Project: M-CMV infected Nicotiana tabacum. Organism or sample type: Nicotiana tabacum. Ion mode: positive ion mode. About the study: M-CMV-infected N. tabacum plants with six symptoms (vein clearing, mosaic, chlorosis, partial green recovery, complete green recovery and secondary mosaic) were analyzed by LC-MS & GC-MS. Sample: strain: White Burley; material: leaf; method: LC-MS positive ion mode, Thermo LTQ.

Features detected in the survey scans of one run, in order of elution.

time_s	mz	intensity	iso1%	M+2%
274	823.4	2.2e4	47	-
274	512.4	1.6e4	-	-
274	567.5	1.6e4	-	-
274	879.8	1.5e4	-	-
274	522.6	2.3e4	-	-
274	582.4	1.9e4	-	-
274	836.6	1.6e4	-	-
274	921.4	2.9e4	-	-
274	928.7	2.0e4	-	-
274	498.4	1.9e4	43	-
275	290.3	4.9e4	-	-
275	377.4	2.6e4	-	-
275	215.2	2.4e4	-	-
275	312.4	2.3e4	-	-
275	854.4	1.9e4	46	-
275	467.3	1.7e4	-	-
275	214.3	4.5e4	-	-
275	236.1	3.6e4	-	-
275	289.3	2.6e4	-	-
275	358.2	2.6e4	-	-
275	736.6	2.5e4	-	-
275	311.3	1.9e4	-	-
275	345.4	1.9e4	-	-
275	517.7	1.8e4	-	-
275	814.6	1.6e4	-	-
276	288.1	3.9e4	-	-
276	293.3	2.9e4	-	-
276	287.2	3.1e4	-	-
276	272.2	2.7e4	-	-
276	255.3	2.5e4	-	-
276	450.3	2.2e4	-	-
276	261.2	1.9e4	-	-
276	805.4	7.5e4	54	18
276	503.4	3.1e4	-	-
276	936.9	2.7e4	-	-
276	827.6	2.3e4	-	-
276	92.2	2.3e4	-	-
276	292.2	1.6e4	-	-
277	431.9	4.6e4	-	-
277	370.4	3.1e4	-	-
277	440.1	7.2e4	20	-
277	268.1	4.9e4	-	-
277	438.3	3.5e4	-	-
277	371.3	3.4e4	-	-
277	230.3	3.2e4	-	-
277	504.2	3.1e4	36	-
277	254.2	2.8e4	-	-
277	846.5	1.7e4	-	-
278	144.2	4.0e4	-	-
278	207.2	3.0e4	-	-
278	282.2	1.8e4	-	-
278	836.3	1.7e4	64	-
278	905.3	1.5e4	-	-
278	216.3	5.0e4	-	-
278	220.1	3.3e4	-	-
278	386.2	2.5e4	-	-
278	389.1	8.3e4	-	-
278	473.3	6.2e4	26	-
278	388.1	5.4e4	-	-
278	392.2	2.5e4	-	-
278	393.3	2.1e4	-	-
278	968.3	2.0e4	-	-
278	772.7	1.9e4	-	-
278	376.2	1.8e4	-	-
279	308.2	4.0e4	-	-
279	536.2	2.0e4	-	-
279	320.3	1.6e4	-	-
279	326.4	1.6e4	-	-
279	346.3	1.9e4	-	-
280	507.5	7.5e4	31	-
280	324.4	4.6e4	-	-
280	261.2	4.3e4	-	-
280	115.1	2.4e4	-	-
280	325.4	2.3e4	-	-
280	192.1	2.3e4	-	-
280	148.0	1.8e4	-	-
280	815.6	1.7e4	-	-
280	269.4	5.9e4	31	-
280	313.4	5.3e4	-	-
280	431.4	4.0e4	-	-
280	338.4	3.6e4	-	-
280	645.7	2.2e4	43	-
280	284.3	2.0e4	-	-
280	777.4	1.9e4	42	-
280	419.4	1.6e4	-	-
280	672.4	1.6e4	-	-
280	328.4	1.5e4	-	-
281	335.3	2.5e4	-	-
281	267.3	2.3e4	-	-
281	358.4	1.6e4	-	-
281	626.3	3.7e4	-	-
281	363.5	2.0e4	-	-
282	466.3	3.6e4	47	-
282	441.5	3.6e4	-	-
282	523.4	3.0e4	42	-
282	518.3	2.8e4	-	-
282	363.3	2.1e4	-	-
282	695.6	2.1e4	-	-
282	471.4	1.9e4	46	-
282	246.1	1.7e4	-	-
